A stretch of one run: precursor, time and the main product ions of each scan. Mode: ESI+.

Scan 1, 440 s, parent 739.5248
739.5314   100
718.5029   5
715.4634   6
680.5289   3
680.4981   22
629.2469   3
604.4124   1
599.2411   1
587.2345   4
586.2466   4
586.2132   14
584.3553   3
581.5463   1
580.5335   8
579.5337   47
568.2035   6
556.5092   17
543.1750   10
445.1987   6
327.2951   2
320.9957   1
253.2469   4

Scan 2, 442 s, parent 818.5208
818.5222   28
758.5006   100
715.4609   19
488.2404   3
445.2033   5
432.2186   2
327.2914   1

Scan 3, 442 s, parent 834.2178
834.2191   100
831.5786   1
774.4835   1
774.4537   1
580.5520   1
521.1126   1
503.1013   1
447.0972   1
445.1199   10
429.0903   9
371.1007   22
355.0698   26
341.0172   5
297.0814   3
281.0503   6
266.9984   4
223.0634   3
207.0335   1

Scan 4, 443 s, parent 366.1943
366.1993   32
349.2139   3
348.3125   3
331.9664   1
314.9353   1
314.9227   1
296.9072   4
282.1863   4
279.1891   2
279.0942   100
223.1301   2
201.0462   17
181.0619   4
123.0820   1
102.1276   1
100.1107   3
88.1130   39
84.0823   1

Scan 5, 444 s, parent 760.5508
760.5472   100
758.5096   5
739.5529   2
739.5261   2
739.0532   2
739.0171   3
717.4703   2
715.4694   7
715.4369   1
700.4973   4
671.3234   2
671.2942   1
628.2784   3
625.9197   2
603.8892   2
580.5297   5
579.5345   31
493.3383   1
492.3413   11
445.2008   6
184.0820   1
184.0745   3

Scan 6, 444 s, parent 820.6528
820.6531   19
762.5999   100
184.0730   12

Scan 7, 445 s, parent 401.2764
401.2785   30
384.2923   16
384.2220   5
383.0112   11
341.0957   100
310.2145   41
309.2140   84
296.9549   24
280.9308   6
271.1468   16
240.2371   4
122.0703   3
121.0650   6
102.1355   3
89.1169   12
88.1109   54
59.0633   16

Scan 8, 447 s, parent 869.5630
869.5591   100
784.5823   67
725.5065   12
601.5169   6
579.5401   3
146.9821   1

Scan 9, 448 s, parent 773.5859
773.5845   17
763.6085   17
762.5992   100
726.4953   1
725.5080   14
715.4567   1
602.5208   1
601.5189   6
579.5409   4
492.3467   3
455.2499   1
184.0727   16
146.9820   2

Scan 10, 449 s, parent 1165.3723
1165.3809   48
1134.3293   1
785.5878   15
784.5826   100
726.5295   1
725.5107   8
601.5072   3

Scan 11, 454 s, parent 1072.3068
1072.3094   100
1037.2722   12
1021.2347   1
815.2176   1
799.1827   1
577.1304   1
519.1359   2
503.1086   5
445.1206   10
429.0887   12
415.0373   1
371.1020   15
355.0705   17
341.0185   5
297.0833   1
295.1050   1
281.0520   4
266.9996   2
223.0645   1
221.0834   1

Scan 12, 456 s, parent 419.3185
419.3129   100
402.3245   14
358.9966   8
358.9846   15
307.1118   5
293.1749   3
275.1616   19
257.0113   4
239.1322   1
222.1437   1
179.0673   2
167.0294   1
149.0236   100
127.1505   12
88.1133   10
85.1036   9
71.0871   17
59.0625   6
57.0718   5

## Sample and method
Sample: run type: standard; material: lipid standards
Study: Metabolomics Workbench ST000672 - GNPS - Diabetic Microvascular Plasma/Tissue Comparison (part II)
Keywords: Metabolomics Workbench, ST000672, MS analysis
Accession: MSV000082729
